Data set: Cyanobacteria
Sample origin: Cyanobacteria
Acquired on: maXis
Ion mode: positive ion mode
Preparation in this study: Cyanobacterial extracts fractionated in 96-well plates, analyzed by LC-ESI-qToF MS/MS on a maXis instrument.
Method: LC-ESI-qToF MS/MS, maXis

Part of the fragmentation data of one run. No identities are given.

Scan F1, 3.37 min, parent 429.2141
mz <- c(369.166, 337.139, 295.127, 338.147, 397.166, 353.172, 411.178, 351.153, 427.172, 413.191)
intensity <- c(1000, 726, 363, 345, 331, 329, 326, 260, 255, 253)

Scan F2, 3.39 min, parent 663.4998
mz <- c(343.224, 341.208, 344.227, 342.212)
intensity <- c(1000, 325, 195, 81)

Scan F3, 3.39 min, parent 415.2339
mz <- c(355.187, 397.199, 413.193, 337.177, 341.207, 356.190, 357.198, 353.170, 339.203, 201.083)
intensity <- c(1000, 737, 462, 186, 177, 170, 125, 111, 92, 88)

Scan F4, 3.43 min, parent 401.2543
mz <- c(399.213, 339.192, 343.222, 357.203, 341.206, 285.221, 340.196, 339.157, 399.179, 265.195)
intensity <- c(1000, 393, 205, 170, 160, 157, 148, 117, 102, 98)

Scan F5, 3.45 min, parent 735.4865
mz <- c(357.203, 401.229, 399.214, 358.206, 415.210, 417.222, 359.217, 402.235, 341.211, 339.193)
intensity <- c(1000, 664, 320, 268, 244, 226, 175, 159, 133, 120)

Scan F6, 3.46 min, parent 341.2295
mz <- c(339.193, 283.205, 241.156, 131.083, 240.149, 265.194, 303.221, 284.209, 239.177, 223.147)
intensity <- c(1000, 482, 152, 146, 141, 135, 134, 124, 111, 91)

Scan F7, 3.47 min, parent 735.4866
mz <- c(359.219, 401.229, 341.208, 399.213, 360.221, 357.203, 402.233, 400.215, 397.198, 342.211)
intensity <- c(1000, 955, 557, 554, 312, 300, 223, 160, 141, 106)

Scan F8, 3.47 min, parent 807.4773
mz <- c(399.213, 417.224, 401.229, 400.216, 355.190, 415.209, 339.194, 431.200, 429.184, 341.210)
intensity <- c(1000, 411, 345, 306, 304, 247, 210, 200, 186, 154)

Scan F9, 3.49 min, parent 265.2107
mz <- c(157.101, 183.117, 236.113, 181.096, 169.101, 143.086, 131.083, 179.085, 165.072, 227.100)
intensity <- c(1000, 963, 736, 706, 558, 552, 528, 528, 509, 509)

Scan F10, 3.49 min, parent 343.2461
mz <- c(341.206, 283.204, 240.148, 281.188, 265.194, 223.148, 171.115, 301.218, 201.128, 241.156)
intensity <- c(1000, 822, 325, 282, 281, 252, 251, 228, 210, 205)

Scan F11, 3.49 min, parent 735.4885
mz <- c(401.230, 359.220, 341.209, 402.233, 399.214, 357.168, 360.221, 342.212, 297.147, 400.217)
intensity <- c(1000, 886, 751, 270, 200, 193, 148, 136, 90, 70)

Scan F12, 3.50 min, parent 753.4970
mz <- c(417.224, 359.219, 415.208, 379.148, 357.167, 416.210, 297.147, 431.203, 357.201, 360.223)
intensity <- c(1000, 926, 714, 538, 413, 283, 268, 249, 232, 228)

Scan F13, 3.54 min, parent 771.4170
mz <- c(437.190, 379.148, 355.187, 438.193, 297.145, 357.168, 356.189, 380.149, 377.169, 319.130)
intensity <- c(1000, 366, 340, 256, 109, 95, 85, 63, 55, 42)

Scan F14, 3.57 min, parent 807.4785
mz <- c(415.209, 416.211, 379.187, 355.186, 397.197, 319.165, 380.190, 417.216, 337.175)
intensity <- c(1000, 266, 254, 126, 113, 94, 53, 42, 42)

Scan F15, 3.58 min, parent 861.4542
mz <- c(437.189, 469.179, 435.176, 470.182, 438.197, 355.187, 436.176, 451.170, 442.243, 391.147)
intensity <- c(1000, 788, 241, 192, 186, 144, 133, 128, 120, 114)

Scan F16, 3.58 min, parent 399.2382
mz <- c(339.193, 341.207, 397.193, 357.204, 381.208, 343.223, 357.161, 358.206, 340.200, 283.204)
intensity <- c(1000, 346, 227, 210, 204, 193, 178, 169, 161, 128)

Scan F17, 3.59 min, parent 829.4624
mz <- c(437.188, 447.200, 438.195, 355.186, 448.202, 435.174, 449.202, 436.176, 393.225, 409.245)
intensity <- c(1000, 504, 351, 319, 308, 114, 96, 91, 86, 84)

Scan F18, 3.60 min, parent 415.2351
mz <- c(355.187, 413.193, 353.172, 397.195, 356.192, 379.186, 357.199, 341.208, 339.192, 337.177)
intensity <- c(1000, 483, 276, 253, 186, 142, 129, 98, 96, 95)

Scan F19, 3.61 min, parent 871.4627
mz <- c(447.201, 448.203, 437.190, 353.179, 435.174, 463.202, 355.189, 309.114, 415.212, 386.206)
intensity <- c(1000, 344, 301, 289, 287, 264, 255, 190, 179, 170)

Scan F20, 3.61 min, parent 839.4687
mz <- c(447.197, 415.207, 437.193, 355.186, 413.194, 416.214, 435.174, 399.213, 353.170, 448.199)
intensity <- c(1000, 884, 654, 338, 333, 311, 309, 261, 222, 180)

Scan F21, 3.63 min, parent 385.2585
mz <- c(343.223, 344.228, 383.214, 383.189, 211.143, 283.162, 293.145, 145.097, 367.221, 326.223)
intensity <- c(1000, 381, 242, 238, 174, 167, 157, 151, 149, 141)

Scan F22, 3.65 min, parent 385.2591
mz <- c(343.223, 140.053, 383.215, 344.227, 285.223, 383.177, 159.129, 341.180, 163.109, 358.158)
intensity <- c(1000, 413, 402, 369, 310, 302, 199, 188, 186, 186)

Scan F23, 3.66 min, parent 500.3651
mz <- c(322.202, 340.217, 331.211, 341.177, 322.707, 340.718, 323.167, 285.221, 267.208, 313.199)
intensity <- c(1000, 616, 433, 360, 338, 333, 282, 270, 183, 171)

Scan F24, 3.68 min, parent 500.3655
mz <- c(340.213, 322.205, 340.716, 331.210, 341.179, 322.705, 313.199, 285.222, 323.168, 359.191)
intensity <- c(1000, 924, 539, 470, 462, 446, 413, 330, 293, 256)

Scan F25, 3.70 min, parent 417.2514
mz <- c(415.206, 343.223, 357.202, 355.186, 358.205, 356.190, 367.189, 315.192, 337.178, 322.204)
intensity <- c(1000, 637, 382, 226, 161, 137, 109, 108, 91, 84)

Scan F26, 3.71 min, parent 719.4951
mz <- c(401.229, 402.232, 399.214, 343.224, 397.200, 341.209, 344.227, 339.192, 403.232, 400.219)
intensity <- c(1000, 212, 208, 187, 77, 70, 66, 61, 44, 43)

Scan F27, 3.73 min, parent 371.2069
mz <- c(313.179, 314.188, 333.206, 311.164, 297.183, 143.085, 267.173, 315.188, 147.042, 117.067)
intensity <- c(1000, 928, 901, 679, 630, 558, 530, 514, 503, 492)

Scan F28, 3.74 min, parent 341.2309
mz <- c(339.193, 223.142, 265.192, 180.092, 183.115, 283.205, 166.077, 195.112, 197.137, 299.200)
intensity <- c(1000, 456, 382, 323, 323, 312, 288, 288, 277, 267)

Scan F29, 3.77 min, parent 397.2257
mz <- c(337.175, 339.194, 301.209, 156.089, 319.229, 109.098, 326.174, 137.131, 157.095, 160.119)
intensity <- c(1000, 420, 416, 407, 393, 388, 388, 365, 356, 343)

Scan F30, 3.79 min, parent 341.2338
mz <- c(265.196, 283.205, 301.215, 187.112, 339.191, 159.114, 174.136, 213.164, 323.193, 193.107)
intensity <- c(1000, 622, 516, 433, 336, 332, 327, 309, 304, 299)

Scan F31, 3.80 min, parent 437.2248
mz <- c(357.204, 397.198, 337.174, 358.206, 399.213, 359.164, 145.098, 435.238, 419.184, 420.197)
intensity <- c(1000, 321, 253, 228, 172, 159, 140, 122, 121, 119)

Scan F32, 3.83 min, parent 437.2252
mz <- c(357.203, 358.204, 397.194, 299.195, 355.183, 337.180, 398.201, 165.127, 219.136, 300.207)
intensity <- c(1000, 365, 186, 101, 100, 87, 77, 74, 74, 69)

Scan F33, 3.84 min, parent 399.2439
mz <- c(339.192, 397.198, 337.178, 357.202, 340.194, 341.209, 271.160, 197.132, 257.150, 319.221)
intensity <- c(1000, 597, 452, 373, 194, 181, 125, 122, 113, 103)

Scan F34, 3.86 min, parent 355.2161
mz <- c(297.183, 295.167, 297.143, 312.166, 294.156, 337.173, 277.154, 298.146, 211.146, 212.153)
intensity <- c(1000, 879, 690, 652, 428, 408, 327, 269, 258, 248)

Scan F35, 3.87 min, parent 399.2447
mz <- c(397.199, 339.191, 337.175, 340.201, 357.201, 338.182, 364.175, 341.198, 266.116, 265.196)
intensity <- c(1000, 923, 333, 285, 233, 145, 133, 109, 91, 88)

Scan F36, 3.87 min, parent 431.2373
mz <- c(397.198, 353.171, 398.200, 413.188, 337.177, 371.180, 354.176, 414.205, 338.182, 335.159)
intensity <- c(1000, 589, 371, 267, 217, 164, 156, 128, 108, 78)

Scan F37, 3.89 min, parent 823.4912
mz <- c(431.204, 432.207, 337.176, 397.197, 353.172, 398.200)
intensity <- c(1000, 228, 197, 172, 95, 50)

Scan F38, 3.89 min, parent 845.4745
mz <- c(453.185, 375.152, 454.187, 353.172, 435.170, 459.228, 455.198, 354.171, 455.171, 376.151)
intensity <- c(1000, 432, 325, 323, 233, 184, 150, 126, 112, 107)

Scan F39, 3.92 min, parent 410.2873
mz <- c(299.199, 300.202, 333.205, 355.150, 183.116, 297.187, 131.084, 171.118, 301.127, 253.194)
intensity <- c(1000, 296, 289, 191, 173, 160, 141, 140, 138, 136)

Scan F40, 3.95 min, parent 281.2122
mz <- c(265.193, 171.115, 185.132, 169.098, 223.145, 209.133, 207.119, 211.147, 180.092, 241.160)
intensity <- c(1000, 574, 560, 545, 426, 397, 375, 372, 347, 329)

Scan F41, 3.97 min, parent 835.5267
mz <- c(415.208, 443.239, 355.151, 323.197, 444.241, 416.211, 295.129, 283.205, 356.153, 445.248)
intensity <- c(1000, 829, 628, 359, 289, 252, 239, 174, 164, 86)

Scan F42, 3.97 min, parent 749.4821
mz <- c(415.207, 355.151, 357.202, 295.130, 416.210, 355.186, 359.218, 356.156, 296.134, 358.207)
intensity <- c(1000, 655, 549, 436, 268, 220, 156, 118, 91, 78)

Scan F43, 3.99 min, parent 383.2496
mz <- c(323.196, 323.159, 140.052, 324.201, 156.037, 324.165, 339.191, 119.085, 281.134, 147.117)
intensity <- c(1000, 680, 443, 332, 207, 195, 195, 182, 176, 161)

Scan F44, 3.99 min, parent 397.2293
mz <- c(379.187, 357.202, 319.165, 283.208, 380.186, 355.190, 337.172, 358.206, 339.191, 119.087)
intensity <- c(1000, 534, 407, 343, 286, 233, 219, 219, 187, 147)

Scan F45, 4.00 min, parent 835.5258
mz <- c(415.208, 443.240, 355.151, 323.197, 416.214, 337.179, 283.204, 473.210, 417.224, 397.191)
intensity <- c(1000, 618, 610, 422, 209, 208, 168, 168, 163, 134)

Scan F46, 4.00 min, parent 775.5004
mz <- c(415.208, 355.187, 443.240, 399.212, 355.151, 323.198, 397.200, 416.212, 356.190, 295.131)
intensity <- c(1000, 618, 617, 573, 551, 336, 315, 261, 259, 238)

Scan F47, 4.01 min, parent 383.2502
mz <- c(323.161, 323.197, 341.206, 340.196, 324.201, 324.164, 339.189, 281.133, 145.096, 283.206)
intensity <- c(1000, 714, 273, 241, 199, 190, 168, 134, 122, 116)

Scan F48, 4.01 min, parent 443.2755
mz <- c(323.197, 283.205, 355.150, 383.218, 324.204, 223.146, 295.129, 399.211, 171.116, 401.226)
intensity <- c(1000, 361, 345, 345, 294, 159, 140, 140, 126, 105)

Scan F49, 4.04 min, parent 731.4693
mz <- c(399.215, 355.187, 400.217, 339.191, 401.225, 357.202, 356.191, 415.207, 337.179, 340.197)
intensity <- c(1000, 360, 286, 162, 104, 96, 89, 85, 72, 68)

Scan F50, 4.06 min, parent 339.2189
mz <- c(283.205, 265.195, 175.133, 103.075, 281.184, 209.131, 182.142, 208.121, 133.066, 321.036)
intensity <- c(1000, 801, 717, 595, 572, 565, 511, 435, 427, 420)

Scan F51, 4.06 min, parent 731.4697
mz <- c(399.214, 355.188, 339.191, 400.218, 356.189, 401.228, 397.196, 417.223, 341.216, 357.203)
intensity <- c(1000, 871, 194, 191, 154, 92, 89, 87, 67, 59)

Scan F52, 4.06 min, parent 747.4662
mz <- c(355.185, 415.209, 383.217, 356.190, 417.224, 416.210, 337.177, 413.196, 384.223, 397.198)
intensity <- c(1000, 967, 659, 528, 345, 285, 254, 236, 225, 199)

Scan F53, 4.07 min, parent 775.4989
mz <- c(355.185, 399.213, 401.231, 415.205, 400.217, 397.200, 355.152, 323.196, 337.178, 295.127)
intensity <- c(1000, 975, 620, 365, 235, 233, 212, 204, 188, 180)

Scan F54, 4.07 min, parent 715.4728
mz <- c(355.189, 356.190, 399.214, 385.234, 383.215, 400.214, 357.195, 339.188, 386.238, 397.197)
intensity <- c(1000, 279, 223, 124, 102, 101, 98, 81, 78, 77)

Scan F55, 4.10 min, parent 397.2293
mz <- c(355.187, 337.176, 338.176, 269.226, 275.124, 267.137, 373.205, 323.164, 339.153, 339.190)
intensity <- c(1000, 725, 318, 200, 182, 139, 138, 127, 125, 120)

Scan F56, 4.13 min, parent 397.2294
mz <- c(337.177, 381.204, 301.213, 283.205, 355.186, 171.116, 338.181, 359.221, 382.211, 183.122)
intensity <- c(1000, 375, 261, 202, 188, 184, 182, 161, 159, 155)

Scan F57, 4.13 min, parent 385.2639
mz <- c(383.217, 345.241, 359.212, 341.210, 346.241, 326.212, 360.222, 383.181, 325.211, 147.115)
intensity <- c(1000, 717, 674, 429, 411, 318, 315, 303, 289, 259)

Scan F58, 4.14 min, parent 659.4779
mz <- c(341.208, 343.223, 359.219, 345.239, 342.211, 344.228, 360.224, 299.199, 346.244, 333.171)
intensity <- c(1000, 647, 499, 340, 212, 104, 103, 102, 55, 50)

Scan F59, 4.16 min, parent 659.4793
mz <- c(341.209, 343.223, 359.220, 342.212, 345.238, 344.228, 299.199, 301.215, 300.202, 339.192)
intensity <- c(1000, 689, 343, 245, 179, 160, 95, 82, 55, 46)

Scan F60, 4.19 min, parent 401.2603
mz <- c(399.213, 361.233, 285.222, 381.203, 267.208, 362.236, 341.208, 286.221, 109.101, 199.148)
intensity <- c(1000, 523, 166, 134, 124, 117, 85, 75, 61, 57)
